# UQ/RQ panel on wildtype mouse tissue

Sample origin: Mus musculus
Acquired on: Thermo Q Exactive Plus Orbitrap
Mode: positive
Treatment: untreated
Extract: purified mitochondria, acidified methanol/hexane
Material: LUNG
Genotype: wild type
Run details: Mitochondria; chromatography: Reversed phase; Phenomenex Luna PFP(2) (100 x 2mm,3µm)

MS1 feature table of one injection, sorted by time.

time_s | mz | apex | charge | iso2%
384 | 834.801 | 1.3e4 | - | -
385 | 906.740 | 2.7e4 | - | -
385 | 624.601 | 2.4e4 | - | -
385 | 738.543 | 1.9e4 | - | -
385 | 881.778 | 1.8e4 | - | -
385 | 850.788 | 1.4e4 | - | -
385 | 635.463 | 3.3e4 | - | -
385 | 601.515 | 3.1e4 | 1 | -
385 | 910.665 | 2.2e4 | - | -
385 | 645.500 | 1.8e4 | - | -
385 | 887.715 | 1.5e4 | - | -
385 | 687.407 | 1.4e4 | - | -
385 | 647.456 | 1.4e4 | - | -
385 | 951.658 | 1.3e4 | - | -
386 | 938.684 | 1.8e4 | - | -
386 | 677.475 | 1.7e4 | - | -
386 | 639.414 | 1.5e4 | - | -
386 | 954.834 | 1.4e4 | - | -
386 | 811.563 | 1.3e4 | - | -
386 | 915.715 | 1.3e4 | - | -
387 | 901.817 | 4.8e4 | - | -
387 | 732.558 | 3.0e4 | - | -
387 | 804.778 | 1.8e4 | - | -
387 | 705.511 | 1.8e4 | - | -
387 | 693.470 | 1.6e4 | - | -
387 | 650.436 | 1.6e4 | - | -
387 | 670.422 | 1.5e4 | - | -
388 | 621.443 | 4.1e4 | - | -
388 | 870.702 | 2.8e4 | - | -
388 | 810.549 | 2.6e4 | - | -
388 | 880.773 | 2.1e4 | - | -
388 | 855.760 | 1.9e4 | 1 | -
388 | 791.552 | 1.8e4 | - | -
388 | 818.472 | 1.3e4 | - | -
388 | 909.675 | 3.7e4 | 1 | -
388 | 608.619 | 2.9e4 | - | -
388 | 669.436 | 2.9e4 | - | -
388 | 633.644 | 2.5e4 | - | -
388 | 642.508 | 2.5e4 | - | -
388 | 876.823 | 2.4e4 | - | -
388 | 753.512 | 2.3e4 | 1 | -
388 | 605.415 | 2.1e4 | - | -
388 | 884.672 | 2.1e4 | - | -
388 | 721.500 | 1.8e4 | - | -
388 | 902.844 | 1.8e4 | - | -
388 | 886.703 | 1.5e4 | - | -
388 | 891.678 | 1.4e4 | - | -
389 | 794.736 | 3.7e4 | 1 | -
389 | 792.590 | 3.1e4 | 1 | -
389 | 883.648 | 2.5e4 | - | -
389 | 661.500 | 2.3e4 | - | -
389 | 907.657 | 2.2e4 | - | -
389 | 618.631 | 2.2e4 | - | -
389 | 885.679 | 2.2e4 | - | -
389 | 649.428 | 2.1e4 | - | -
389 | 902.818 | 2.0e4 | - | -
389 | 643.365 | 1.9e4 | - | -
389 | 814.642 | 1.8e4 | - | -
389 | 746.558 | 1.7e4 | - | -
389 | 689.530 | 1.7e4 | - | -
389 | 912.708 | 1.7e4 | - | -
389 | 918.693 | 1.7e4 | - | -
389 | 747.539 | 1.7e4 | - | -
389 | 837.580 | 1.4e4 | - | -
390 | 723.509 | 3.1e4 | - | -
390 | 624.598 | 2.7e4 | - | -
390 | 799.683 | 2.5e4 | - | -
390 | 815.652 | 2.4e4 | 1 | -
390 | 731.497 | 1.8e4 | - | -
390 | 819.594 | 1.3e4 | - | -
390 | 683.640 | 2.4e4 | - | -
390 | 704.519 | 2.3e4 | - | -
390 | 762.560 | 1.9e4 | 1 | -
390 | 662.608 | 1.8e4 | - | -
390 | 744.580 | 1.6e4 | - | -
390 | 953.830 | 1.3e4 | - | -
390 | 864.806 | 1.3e4 | - | -
391 | 652.633 | 2.6e4 | - | -
391 | 682.492 | 2.5e4 | - | -
391 | 927.836 | 2.2e4 | - | -
391 | 832.631 | 1.9e4 | - | -
391 | 601.466 | 1.7e4 | - | -
391 | 719.548 | 1.5e4 | - | -
391 | 832.801 | 1.3e4 | - | -
392 | 891.687 | 1.5e4 | 1 | -
392 | 823.747 | 1.4e4 | - | -
393 | 835.575 | 2.3e4 | - | -
393 | 864.782 | 1.5e4 | - | -
393 | 687.611 | 1.4e4 | - | -
393 | 717.550 | 1.4e4 | - | -
393 | 880.625 | 3.6e4 | - | -
393 | 788.607 | 2.1e4 | - | -
393 | 973.745 | 1.8e4 | - | -
393 | 957.762 | 1.4e4 | - | -
394 | 664.620 | 4.8e4 | - | -
394 | 727.464 | 2.1e4 | - | -
394 | 955.771 | 4.0e4 | - | -
395 | 682.635 | 5.0e4 | - | -
395 | 880.634 | 4.9e4 | - | -
395 | 618.632 | 2.3e4 | - | -
395 | 746.551 | 1.6e4 | - | -
396 | 726.456 | 2.4e4 | - | -
396 | 987.707 | 2.0e4 | 1 | -
396 | 643.369 | 1.7e4 | - | -
396 | 674.506 | 1.4e4 | - | -
396 | 971.741 | 3.4e4 | 1 | -
396 | 917.706 | 2.7e4 | - | -
396 | 669.420 | 2.2e4 | - | -
396 | 885.689 | 2.0e4 | - | -
396 | 976.831 | 1.3e4 | - | -
396 | 837.587 | 1.3e4 | 1 | -
397 | 686.423 | 4.5e4 | - | -
397 | 937.707 | 2.0e4 | - | -
397 | 933.694 | 1.8e4 | - | -
398 | 665.628 | 2.2e4 | - | -
398 | 601.476 | 1.8e4 | - | -
398 | 749.545 | 1.5e4 | - | -
398 | 820.761 | 1.4e4 | - | -
399 | 892.706 | 1.6e4 | - | -
399 | 645.497 | 1.6e4 | - | -
399 | 912.802 | 1.5e4 | - | -
400 | 891.725 | 2.5e4 | - | -
401 | 908.707 | 1.5e4 | - | -
401 | 910.700 | 1.4e4 | - | -
401 | 860.776 | 4.8e4 | 1 | 46
401 | 886.801 | 4.0e4 | 1 | 47
401 | 865.730 | 3.6e4 | 1 | -
401 | 601.466 | 1.9e4 | - | -
401 | 890.828 | 1.5e4 | - | -
401 | 937.721 | 1.3e4 | - | -
402 | 909.686 | 2.6e4 | - | -
402 | 951.686 | 2.6e4 | 1 | -
402 | 882.682 | 2.0e4 | - | -
402 | 673.527 | 1.7e4 | - | -
402 | 857.674 | 1.3e4 | - | -
403 | 839.721 | 2.7e4 | - | -
403 | 907.698 | 2.7e4 | - | -
403 | 748.552 | 2.4e4 | - | -
403 | 974.754 | 2.2e4 | 1 | -
403 | 917.693 | 2.1e4 | - | -
403 | 631.630 | 1.8e4 | - | -
403 | 967.668 | 1.5e4 | - | -
403 | 952.833 | 1.5e4 | - | -
403 | 962.709 | 1.4e4 | - | -
403 | 693.469 | 1.3e4 | - | -
403 | 930.738 | 3.4e4 | - | -
403 | 669.437 | 2.5e4 | - | -
403 | 690.531 | 1.6e4 | - | -
403 | 763.550 | 1.4e4 | - | -
403 | 809.757 | 1.3e4 | - | -
404 | 834.758 | 3.7e4 | 1 | -
404 | 840.713 | 1.8e4 | - | -
404 | 643.518 | 1.5e4 | - | -
404 | 666.462 | 1.4e4 | - | -
404 | 790.581 | 1.3e4 | - | -
405 | 951.660 | 2.3e4 | - | -
405 | 808.747 | 1.6e4 | - | -
405 | 882.669 | 1.6e4 | - | -
406 | 922.721 | 2.8e4 | - | -
406 | 855.687 | 2.2e4 | - | -
406 | 868.689 | 1.7e4 | - | -
406 | 952.858 | 1.8e4 | - | -
406 | 953.837 | 1.5e4 | - | -
407 | 880.617 | 4.0e4 | - | -
407 | 648.472 | 1.5e4 | - | -
407 | 721.493 | 1.4e4 | - | -
408 | 649.446 | 1.8e4 | - | -
408 | 858.662 | 1.5e4 | - | -
408 | 687.408 | 1.3e4 | - | -
409 | 972.736 | 2.3e4 | - | -
409 | 885.696 | 2.1e4 | - | -
409 | 835.578 | 2.1e4 | 1 | -
409 | 891.686 | 1.8e4 | 1 | -
409 | 910.684 | 1.6e4 | - | -
409 | 721.502 | 1.5e4 | - | -
409 | 607.393 | 1.4e4 | - | -
409 | 645.506 | 1.9e4 | - | -
409 | 789.606 | 1.4e4 | - | -
409 | 943.719 | 1.4e4 | - | -
410 | 951.837 | 3.4e4 | - | -
410 | 792.586 | 2.5e4 | - | -
410 | 972.748 | 2.2e4 | - | -
410 | 863.617 | 1.8e4 | - | -
410 | 673.526 | 1.6e4 | - | -
410 | 775.575 | 1.4e4 | - | -
410 | 619.439 | 1.3e4 | - | -
410 | 731.491 | 1.8e4 | - | -
410 | 700.550 | 1.6e4 | - | -
410 | 643.519 | 1.5e4 | - | -
411 | 955.776 | 2.8e4 | - | -
411 | 690.522 | 1.7e4 | - | -
411 | 625.602 | 1.4e4 | - | -
412 | 661.504 | 2.3e4 | 1 | -
412 | 689.524 | 1.8e4 | - | -
412 | 973.742 | 1.7e4 | - | -
412 | 703.535 | 1.4e4 | - | -
412 | 648.630 | 1.5e4 | 1 | -
413 | 686.544 | 2.4e4 | - | -
413 | 990.735 | 1.7e4 | - | -
413 | 704.521 | 1.7e4 | - | -
